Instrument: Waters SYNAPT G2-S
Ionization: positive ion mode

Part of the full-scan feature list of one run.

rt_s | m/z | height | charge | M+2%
490 | 140.0020 | 2.6e3 | - | -
490 | 125.0256 | 1.3e3 | - | -
490 | 240.9856 | 1.2e3 | - | -
490 | 837.2411 | 8.6e2 | - | -
490 | 200.9892 | 7.4e2 | - | -
494 | 176.8750 | 4.2e3 | - | -
494 | 375.2130 | 1.2e3 | - | -
494 | 801.2377 | 9.6e2 | - | -
494 | 135.1206 | 7.4e2 | - | -
499 | 144.9272 | 1.3e3 | - | -
499 | 228.1503 | 9.7e2 | - | -
499 | 126.1279 | 9.3e2 | - | -
502 | 139.0501 | 4.8e3 | - | -
502 | 206.1380 | 1.3e3 | - | -
502 | 763.2091 | 1.2e3 | - | -
502 | 190.1436 | 1.1e3 | - | -
502 | 271.2010 | 1.0e3 | - | -
502 | 312.2262 | 7.3e2 | - | -
507 | 121.0397 | 2.7e3 | - | -
507 | 157.1699 | 1.4e3 | - | -
507 | 125.1126 | 1.1e3 | - | -
510 | 226.1434 | 2.3e3 | - | -
510 | 429.0861 | 1.1e3 | - | -
510 | 170.1368 | 9.0e2 | - | -
510 | 204.1124 | 8.9e2 | - | -
510 | 357.2096 | 8.5e2 | - | -
515 | 832.2354 | 2.3e4 | 1 | 71
515 | 164.0917 | 3.1e3 | - | -
515 | 224.1277 | 2.8e3 | - | -
515 | 195.1118 | 9.2e2 | - | -
515 | 258.1324 | 9.1e2 | - | -
515 | 416.0332 | 9.1e2 | - | -
515 | 225.1954 | 7.8e2 | - | -
515 | 227.1452 | 7.5e2 | - | -
519 | 429.2381 | 1.7e3 | - | -
519 | 356.0690 | 1.7e3 | - | -
519 | 127.0727 | 1.4e3 | - | -
519 | 270.1336 | 1.4e3 | - | -
519 | 252.1221 | 1.4e3 | - | -
519 | 207.0318 | 1.2e3 | - | -
